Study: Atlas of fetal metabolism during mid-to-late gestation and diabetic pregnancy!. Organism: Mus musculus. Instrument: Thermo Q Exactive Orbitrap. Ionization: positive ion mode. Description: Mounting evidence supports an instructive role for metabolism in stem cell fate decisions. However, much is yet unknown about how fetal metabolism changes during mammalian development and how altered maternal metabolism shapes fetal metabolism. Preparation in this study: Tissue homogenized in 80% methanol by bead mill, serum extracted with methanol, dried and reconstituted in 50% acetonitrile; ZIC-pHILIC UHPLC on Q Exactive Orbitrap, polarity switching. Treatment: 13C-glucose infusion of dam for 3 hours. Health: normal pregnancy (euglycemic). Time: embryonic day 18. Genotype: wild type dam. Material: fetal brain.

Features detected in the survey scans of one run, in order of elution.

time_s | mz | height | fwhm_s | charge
1059 | 118.1204 | 8.0e3 | 260 | -
1059 | 740.6538 | 6.9e3 | 13 | -
1059 | 118.0725 | 6.8e3 | 151 | -
1059 | 776.6110 | 5.8e3 | 17 | -
1059 | 698.6352 | 5.5e3 | 14 | -
1059 | 376.8018 | 5.3e3 | 24 | -
1059 | 117.1388 | 5.1e3 | 217 | -
1059 | 183.1014 | 5.0e3 | 281 | -
1059 | 151.0863 | 4.9e3 | 56 | -
1059 | 180.1016 | 4.0e3 | 52 | -
1063 | 418.7551 | 9.5e3 | 24 | -
1063 | 536.6678 | 7.0e3 | 24 | -
1063 | 592.7238 | 6.4e3 | 17 | -
1063 | 387.9623 | 5.8e3 | 24 | -
1063 | 440.7465 | 5.2e3 | 20 | -
1063 | 691.6808 | 4.7e3 | 14 | -
1063 | 350.0061 | 4.7e3 | 13 | -
1063 | 184.1331 | 4.4e3 | 165 | -
1063 | 200.2008 | 4.3e3 | 20 | -
1066 | 254.8644 | 2.6e4 | 34 | -
1066 | 336.8097 | 1.8e4 | 27 | -
1066 | 290.8315 | 1.5e4 | 27 | -
1066 | 332.7881 | 1.5e4 | 27 | -
1066 | 332.8412 | 1.2e4 | 27 | -
1066 | 454.7239 | 8.8e3 | 27 | -
1066 | 402.7816 | 8.5e3 | 31 | -
1066 | 520.6935 | 8.1e3 | 27 | -
1066 | 256.8624 | 5.5e3 | 14 | -
1066 | 113.0963 | 4.8e3 | 301 | -
1066 | 228.8849 | 4.5e3 | 21 | -
1069 | 212.0612 | 4.0e4 | 38 | -
1069 | 250.8429 | 3.1e4 | 31 | -
1069 | 172.9192 | 2.8e4 | 69 | -
1069 | 234.8652 | 1.9e4 | 24 | -
1069 | 356.8030 | 1.5e4 | 34 | -
1069 | 320.8361 | 1.3e4 | 45 | -
1069 | 438.7495 | 1.2e4 | 31 | -
1069 | 372.7775 | 1.2e4 | 31 | -
1069 | 212.8515 | 1.1e4 | 31 | -
1069 | 236.8628 | 9.6e3 | 24 | -
1069 | 252.8408 | 7.2e3 | 20 | -
1069 | 504.7185 | 6.2e3 | 27 | -
1069 | 414.7884 | 5.7e3 | 20 | -
1069 | 496.7335 | 5.3e3 | 14 | -
1069 | 334.7874 | 5.2e3 | 14 | -
1069 | 134.0809 | 4.9e3 | 304 | -
1069 | 280.8438 | 4.8e3 | 20 | -
1069 | 101.0713 | 4.8e3 | 17 | -
1073 | 194.8767 | 3.5e4 | 34 | -
1073 | 316.8146 | 1.9e4 | 34 | -
1073 | 216.9089 | 1.2e4 | 69 | -
1073 | 174.8958 | 1.2e4 | 34 | -
1073 | 250.8965 | 1.2e4 | 31 | -
1073 | 410.8186 | 1.0e4 | 24 | -
1073 | 154.9178 | 8.2e3 | 24 | -
1073 | 316.8674 | 7.7e3 | 24 | -
1073 | 282.8802 | 6.9e3 | 38 | -
1073 | 148.0965 | 6.6e3 | 336 | -
1073 | 276.8557 | 6.1e3 | 21 | -
1073 | 358.8009 | 6.1e3 | 17 | -
1073 | 191.1275 | 5.2e3 | 304 | -
1073 | 220.1772 | 4.7e3 | 77 | -
1076 | 218.8913 | 2.9e4 | 31 | -
1076 | 152.9200 | 2.8e4 | 38 | -
1076 | 238.8906 | 1.9e4 | 48 | -
1076 | 274.8577 | 1.8e4 | 34 | -
1076 | 211.9568 | 1.2e4 | 39 | -
1076 | 212.0517 | 1.2e4 | 197 | -
1076 | 218.0420 | 8.7e3 | 63 | -
1076 | 422.7752 | 8.1e3 | 38 | -
1076 | 235.9027 | 7.8e3 | 34 | -
1076 | 328.8738 | 7.2e3 | 14 | -
1076 | 294.8853 | 6.3e3 | 21 | -
1076 | 371.9885 | 6.0e3 | 17 | -
1076 | 212.9115 | 5.5e3 | 41 | -
1076 | 342.8264 | 4.9e3 | 24 | -
1079 | 234.8695 | 3.1e4 | 25 | -
1079 | 212.1795 | 2.3e4 | 21 | -
1079 | 156.9453 | 2.3e4 | 39 | -
1079 | 212.0574 | 2.0e4 | 21 | -
1079 | 258.8839 | 1.5e4 | 28 | -
1079 | 196.8781 | 1.2e4 | 24 | -
1079 | 220.8893 | 1.0e4 | 31 | -
1079 | 200.9349 | 8.6e3 | 45 | -
1079 | 372.8628 | 8.5e3 | 17 | -
1079 | 244.9247 | 7.1e3 | 28 | -
1079 | 228.0063 | 7.0e3 | 25 | -
1079 | 139.9778 | 5.4e3 | 34 | -
1079 | 398.8140 | 4.9e3 | 14 | -
1079 | 100.0396 | 3.7e3 | 35 | -
1083 | 142.0264 | 3.1e4 | 56 | -
1083 | 136.9461 | 2.2e4 | 39 | -
1083 | 300.8407 | 1.5e4 | 25 | -
1083 | 219.9291 | 1.4e4 | 43 | -
1083 | 394.8452 | 1.3e4 | 25 | -
1083 | 234.9223 | 1.2e4 | 32 | -
1083 | 222.9168 | 1.2e4 | 28 | -
1083 | 235.9564 | 1.1e4 | 42 | -
1083 | 290.9172 | 1.0e4 | 32 | -
1083 | 212.9406 | 7.4e3 | 28 | -
1083 | 350.8474 | 6.5e3 | 17 | -
1083 | 235.1170 | 6.0e3 | 312 | -
1083 | 186.9180 | 4.6e3 | 18 | -
1083 | 412.8472 | 4.4e3 | 14 | -
1083 | 322.9015 | 4.2e3 | 25 | -
1086 | 209.0685 | 7.0e4 | 67 | 1
1086 | 184.9198 | 5.5e4 | 39 | -
1086 | 202.9176 | 2.9e4 | 32 | -
1086 | 178.9027 | 2.8e4 | 39 | -
1086 | 289.9333 | 1.9e4 | 39 | -
1086 | 356.8889 | 1.3e4 | 35 | -
1086 | 312.8992 | 1.2e4 | 39 | -
1086 | 284.8666 | 1.1e4 | 39 | -
1086 | 158.9218 | 1.1e4 | 35 | -
1086 | 180.9038 | 9.8e3 | 32 | -
1086 | 367.9104 | 8.0e3 | 47 | -
1086 | 312.8909 | 7.2e3 | 32 | -
1086 | 278.9114 | 6.9e3 | 21 | -
1086 | 454.8117 | 6.8e3 | 21 | -
1086 | 313.9329 | 5.7e3 | 32 | -
1086 | 266.9065 | 5.6e3 | 25 | -
1086 | 152.9235 | 5.2e3 | 21 | -
1086 | 187.0964 | 4.8e3 | 46 | -
1086 | 228.9098 | 4.6e3 | 14 | -
1086 | 172.1693 | 4.2e3 | 99 | -
1090 | 218.8953 | 3.0e4 | 43 | -
1090 | 242.9099 | 1.3e4 | 36 | -
1090 | 250.8909 | 1.2e4 | 32 | -
1090 | 378.8725 | 9.2e3 | 113 | -
1090 | 438.8383 | 9.0e3 | 124 | -
1090 | 204.9154 | 6.5e3 | 28 | -
1094 | 390.8763 | 1.2e4 | 36 | -
1094 | 434.8671 | 9.1e3 | 54 | -
1094 | 308.8812 | 5.8e3 | 32 | -
1094 | 440.8347 | 3.4e3 | 18 | -
1097 | 212.1763 | 5.2e4 | 95 | -
1097 | 212.0748 | 1.2e4 | 36 | -
1097 | 144.0428 | 6.7e3 | 311 | -
1097 | 118.0820 | 4.0e3 | 64 | -
1097 | 198.1121 | 4.0e3 | 35 | -
1097 | 334.8733 | 3.9e3 | 25 | -
1097 | 80.0500 | 3.2e3 | 39 | -
1101 | 212.1158 | 8.2e3 | 117 | -
1101 | 225.1226 | 4.2e3 | 71 | -
1105 | 168.9458 | 4.1e4 | 172 | -
1105 | 296.9172 | 4.7e3 | 68 | -
1105 | 274.9355 | 4.1e3 | 22 | -
1105 | 284.2940 | 4.0e3 | 61 | -
1105 | 101.0713 | 3.6e3 | 47 | -
1108 | 128.9535 | 8.6e4 | 300 | -
1108 | 234.9174 | 8.6e3 | 137 | -
1108 | 206.9434 | 7.0e3 | 263 | -
1108 | 306.9277 | 5.9e3 | 263 | -
1108 | 188.9413 | 5.7e3 | 273 | -
1112 | 186.9438 | 3.7e4 | 287 | -
1112 | 142.9479 | 2.1e4 | 236 | -
1112 | 226.9360 | 1.3e4 | 280 | -
1112 | 195.9739 | 5.7e3 | 207 | -
1112 | 223.9538 | 4.6e3 | 75 | -
1112 | 180.9638 | 4.5e3 | 208 | -
1112 | 116.1072 | 3.7e3 | 57 | -
1112 | 239.9318 | 3.3e3 | 21 | -
1115 | 164.9298 | 1.1e4 | 190 | -
1115 | 184.9611 | 6.6e3 | 274 | -
1115 | 292.9074 | 4.3e3 | 89 | -
1119 | 212.1295 | 4.1e4 | 78 | -
1119 | 319.9288 | 3.5e3 | 14 | -
1122 | 106.9718 | 5.9e3 | 277 | -
1122 | 99.0557 | 4.1e3 | 85 | -
1122 | 174.1487 | 3.6e3 | 28 | -
1126 | 202.9214 | 4.0e4 | 283 | -
1126 | 321.9120 | 6.3e3 | 273 | -
1126 | 112.0508 | 3.7e3 | 57 | -
1130 | 212.0610 | 4.8e4 | 67 | -
1130 | 101.0600 | 4.1e3 | 110 | -
1130 | 463.1453 | 3.8e3 | 28 | -
1137 | 112.0759 | 3.9e3 | 158 | -
1137 | 274.9355 | 3.6e3 | 18 | -
1140 | 203.9555 | 3.1e4 | 287 | -
1140 | 140.9713 | 2.6e4 | 277 | -
1140 | 198.9615 | 6.9e3 | 270 | -
1140 | 316.9905 | 4.5e3 | 120 | -
1140 | 201.9726 | 4.0e3 | 43 | -
1144 | 143.0394 | 1.5e5 | 325 | -
1144 | 212.0591 | 3.7e4 | 32 | -
1144 | 340.9149 | 1.8e4 | 287 | -
1144 | 218.9483 | 1.8e4 | 274 | -
1144 | 212.0809 | 1.6e4 | 266 | -
1144 | 212.1377 | 1.4e4 | 203 | -
1144 | 268.8927 | 1.1e4 | 246 | -
1144 | 222.9459 | 8.2e3 | 277 | -
1144 | 169.0857 | 5.0e3 | 36 | -
1144 | 203.0524 | 4.8e3 | 46 | -
1144 | 104.0990 | 4.8e3 | 204 | -
1144 | 161.0499 | 4.3e3 | 131 | -
1144 | 200.9506 | 3.9e3 | 57 | -
1144 | 151.0864 | 3.6e3 | 39 | -
1147 | 296.9254 | 2.3e4 | 286 | -
1147 | 274.9434 | 1.9e4 | 293 | -
1147 | 422.8631 | 9.0e3 | 260 | -
1147 | 362.8969 | 8.2e3 | 263 | -
1147 | 406.8865 | 7.8e3 | 239 | -
1147 | 102.0133 | 7.4e3 | 325 | -
1147 | 212.0706 | 7.4e3 | 85 | -
1147 | 296.0506 | 6.0e3 | 235 | -
1147 | 538.8383 | 5.9e3 | 255 | -
1147 | 167.1469 | 4.1e3 | 75 | -
1147 | 340.0405 | 4.1e3 | 35 | -
1147 | 200.2009 | 4.0e3 | 57 | -
1147 | 118.0907 | 3.9e3 | 144 | -
1147 | 171.1203 | 3.7e3 | 21 | -
1151 | 212.1354 | 1.2e4 | 134 | -
1151 | 217.9495 | 7.1e3 | 273 | -
1151 | 235.9773 | 5.0e3 | 256 | -
1151 | 250.9328 | 4.8e3 | 114 | -
1151 | 189.1229 | 4.1e3 | 165 | -
1151 | 100.0396 | 4.0e3 | 28 | -
1154 | 212.0118 | 4.4e4 | 82 | -
1154 | 274.9588 | 8.0e3 | 276 | -
1154 | 258.1562 | 4.9e3 | 68 | -
1154 | 240.9183 | 4.2e3 | 53 | -
1154 | 330.2011 | 4.2e3 | 131 | -
1154 | 536.8621 | 4.2e3 | 105 | -
1154 | 312.8992 | 3.6e3 | 59 | -
1158 | 228.9504 | 9.2e3 | 277 | -
1158 | 223.9797 | 5.7e3 | 263 | -
1158 | 187.9447 | 4.9e3 | 221 | -
1158 | 405.1985 | 4.9e3 | 148 | -
1158 | 180.1016 | 4.4e3 | 42 | -
1161 | 219.9825 | 3.6e4 | 274 | -
1161 | 384.9044 | 7.5e3 | 270 | -
1161 | 419.8917 | 5.1e3 | 179 | -
1161 | 171.0879 | 4.9e3 | 56 | -
1161 | 458.8848 | 4.2e3 | 64 | -
1161 | 187.1075 | 3.5e3 | 31 | -
1165 | 273.9594 | 6.2e4 | 290 | -
1165 | 101.0713 | 3.7e3 | 17 | -
1169 | 117.0912 | 4.5e3 | 195 | -
1172 | 212.0150 | 4.0e4 | 63 | -
1172 | 299.9557 | 4.8e3 | 179 | -
1172 | 288.1951 | 3.8e3 | 46 | -
1172 | 338.8938 | 3.6e3 | 38 | -
1175 | 212.1270 | 4.6e4 | 24 | -
1175 | 118.1004 | 6.0e3 | 144 | -
1175 | 171.1720 | 5.7e3 | 125 | -
1179 | 258.9280 | 4.7e3 | 249 | -
1179 | 187.0961 | 4.4e3 | 112 | -
1182 | 300.9224 | 1.4e4 | 284 | -
1182 | 262.9376 | 7.6e3 | 274 | -
1182 | 367.9103 | 5.3e3 | 35 | -
1182 | 342.1691 | 4.9e3 | 311 | -
1182 | 370.2327 | 3.9e3 | 35 | -
1182 | 434.8671 | 3.6e3 | 21 | -
1182 | 164.1280 | 3.6e3 | 42 | -
1186 | 212.1739 | 3.9e4 | 18 | -
1186 | 198.0007 | 3.8e4 | 280 | -
1186 | 297.9594 | 3.2e4 | 296 | -
1186 | 212.0633 | 2.8e4 | 25 | -
1186 | 167.1469 | 4.2e3 | 35 | -
1186 | 215.0760 | 3.9e3 | 99 | -
1186 | 313.9826 | 3.7e3 | 80 | -
1186 | 432.2364 | 3.5e3 | 25 | -
1189 | 313.9542 | 5.1e3 | 252 | -
1193 | 156.9452 | 3.7e3 | 21 | -
1193 | 458.8843 | 3.7e3 | 52 | -
1196 | 138.0661 | 3.8e3 | 35 | -
1196 | 141.1272 | 3.7e3 | 28 | -
1200 | 100.0396 | 3.5e3 | 31 | -
1204 | 240.0475 | 8.4e3 | 270 | -
1204 | 278.9274 | 5.7e3 | 249 | -
1204 | 397.9063 | 3.7e3 | 35 | -
1207 | 212.1086 | 1.3e4 | 10 | -
1207 | 203.0062 | 7.3e3 | 277 | -
1207 | 169.0857 | 4.4e3 | 42 | -
1207 | 277.9692 | 4.4e3 | 87 | -
1210 | 212.1789 | 3.7e4 | 24 | -
1210 | 162.0704 | 1.2e4 | 319 | -
1210 | 212.1199 | 6.8e3 | 80 | -
1210 | 198.1232 | 4.2e3 | 66 | -
1210 | 214.9388 | 3.7e3 | 21 | -
1214 | 225.1228 | 4.5e3 | 45 | -
1217 | 212.0603 | 4.7e4 | 45 | -
1217 | 160.1079 | 4.0e3 | 45 | -
1217 | 155.9816 | 3.6e3 | 38 | -
1221 | 72.0814 | 2.2e4 | 220 | -
1221 | 275.9561 | 5.2e3 | 213 | -
1221 | 198.0164 | 5.0e3 | 263 | -
1221 | 240.1703 | 4.5e3 | 186 | -
1221 | 355.9457 | 4.2e3 | 175 | -
1221 | 379.8982 | 3.9e3 | 49 | -
1221 | 99.0556 | 3.8e3 | 59 | -
1221 | 116.1072 | 3.7e3 | 28 | -
1224 | 84.0813 | 4.1e3 | 101 | -
1228 | 212.0140 | 4.7e4 | 42 | -
1228 | 180.0442 | 2.9e4 | 327 | -
1228 | 76.0399 | 2.5e4 | 341 | -
1228 | 120.0237 | 1.6e4 | 308 | -
1228 | 212.0533 | 1.3e4 | 186 | -
1228 | 157.0283 | 1.3e4 | 297 | -
1228 | 437.8973 | 6.9e3 | 262 | -
1228 | 118.1006 | 5.7e3 | 84 | -
1228 | 223.9539 | 4.8e3 | 108 | -
1228 | 111.0807 | 4.6e3 | 105 | -
1228 | 216.1230 | 4.3e3 | 28 | -
1228 | 213.1322 | 3.4e3 | 18 | -
1231 | 89.1078 | 9.9e4 | 224 | 1
1231 | 165.0673 | 1.2e4 | 314 | -
1231 | 118.0727 | 5.4e3 | 70 | -
1231 | 184.1332 | 4.5e3 | 105 | -
1231 | 319.9291 | 4.4e3 | 38 | -
1231 | 101.0713 | 3.9e3 | 56 | -
1231 | 150.0265 | 3.7e3 | 52 | -
1231 | 104.0826 | 3.4e3 | 56 | -
1235 | 212.1739 | 3.1e4 | 21 | -
1235 | 177.0857 | 4.1e3 | 38 | -
1235 | 171.0535 | 3.7e3 | 35 | -
1235 | 104.0428 | 3.5e3 | 31 | -
1238 | 212.1273 | 5.0e4 | 56 | -
1238 | 245.0194 | 8.6e3 | 270 | -
1238 | 218.9839 | 7.1e3 | 270 | -
1238 | 177.9934 | 6.9e3 | 270 | -
1238 | 139.0752 | 3.7e3 | 91 | -
1238 | 201.9726 | 3.4e3 | 35 | -
1242 | 212.0112 | 4.4e4 | 66 | -
1242 | 359.9209 | 8.7e3 | 270 | -
1242 | 101.0600 | 4.4e3 | 150 | -
1245 | 335.9062 | 6.1e3 | 263 | -
1245 | 204.1595 | 3.6e3 | 25 | -
1249 | 212.1765 | 5.5e4 | 147 | -
1249 | 340.0280 | 3.9e3 | 42 | -
1249 | 215.0759 | 3.7e3 | 28 | -
1252 | 163.0292 | 2.1e4 | 329 | -
1252 | 133.0971 | 1.3e4 | 251 | -
1252 | 212.1351 | 9.3e3 | 21 | -
1252 | 251.9928 | 6.0e3 | 255 | -
1252 | 371.1001 | 4.4e3 | 164 | -
1252 | 202.9178 | 4.2e3 | 17 | -
1252 | 125.0961 | 4.0e3 | 17 | -
1252 | 124.0437 | 3.8e3 | 24 | -
1256 | 299.3048 | 4.6e3 | 63 | -
1256 | 220.1772 | 4.3e3 | 181 | -
1259 | 256.9752 | 4.0e3 | 25 | -
1259 | 91.0542 | 3.9e3 | 31 | -
1263 | 375.9013 | 3.1e3 | 31 | -
1266 | 212.0623 | 4.2e4 | 42 | -
1270 | 145.0187 | 2.0e4 | 339 | -
1270 | 257.9668 | 7.7e3 | 266 | -
1270 | 360.9014 | 5.3e3 | 256 | -
1270 | 336.9519 | 3.5e3 | 21 | -
1273 | 188.1755 | 2.5e4 | 101 | -
1273 | 178.9685 | 1.6e4 | 274 | -
1273 | 277.9569 | 1.4e4 | 293 | -
1273 | 304.9860 | 5.1e3 | 220 | -
1273 | 319.9290 | 4.4e3 | 73 | -
1277 | 179.0102 | 4.9e3 | 214 | -
1277 | 150.0265 | 4.3e3 | 31 | -
1280 | 212.1295 | 4.4e4 | 49 | -
1280 | 199.9798 | 1.3e4 | 270 | -
1280 | 294.0245 | 8.4e3 | 263 | -
1280 | 259.9622 | 5.7e3 | 266 | -
1280 | 217.0065 | 5.4e3 | 245 | -
1280 | 143.0701 | 4.8e3 | 273 | -
1280 | 161.0499 | 3.6e3 | 59 | -
1284 | 195.9826 | 3.8e4 | 280 | -
1284 | 125.0379 | 1.2e4 | 301 | -
1284 | 124.0412 | 1.1e4 | 297 | -
1284 | 403.9368 | 1.0e4 | 266 | -
1284 | 282.9246 | 6.8e3 | 263 | -
1284 | 281.9699 | 6.3e3 | 259 | -
1284 | 226.0973 | 4.6e3 | 280 | -
1284 | 285.1993 | 3.7e3 | 94 | -
1284 | 252.9901 | 3.5e3 | 49 | -
1284 | 156.9452 | 3.5e3 | 45 | -
1291 | 180.0025 | 9.1e3 | 270 | -
1291 | 277.9692 | 5.0e3 | 84 | -
1291 | 195.0050 | 4.5e3 | 245 | -
1291 | 164.1281 | 3.5e3 | 31 | -
1294 | 142.0054 | 2.2e4 | 284 | -
1294 | 167.1469 | 4.5e3 | 52 | -
1294 | 463.1457 | 3.8e3 | 77 | -
1294 | 141.1272 | 3.1e3 | 18 | -
1298 | 251.9776 | 2.6e4 | 293 | -
1298 | 196.9666 | 1.2e4 | 280 | -
1298 | 437.9239 | 7.9e3 | 255 | -
1298 | 138.0704 | 6.5e3 | 277 | -
1298 | 199.0140 | 5.5e3 | 252 | -
1298 | 232.1179 | 3.6e3 | 31 | -
1301 | 274.9933 | 3.1e4 | 296 | -
1301 | 123.0072 | 5.4e3 | 270 | -
1301 | 348.9777 | 3.9e3 | 66 | -
1301 | 189.1226 | 3.8e3 | 28 | -
1305 | 212.1736 | 3.0e4 | 28 | -
1305 | 206.1387 | 3.4e3 | 28 | -
1308 | 188.0916 | 4.6e3 | 83 | -
1308 | 352.9194 | 4.1e3 | 42 | -
1312 | 197.0166 | 9.4e4 | 293 | -
1312 | 250.9937 | 5.1e4 | 283 | -
1312 | 155.9900 | 9.0e3 | 277 | -
1312 | 288.1950 | 3.4e3 | 28 | -
1312 | 131.0532 | 3.3e3 | 21 | -
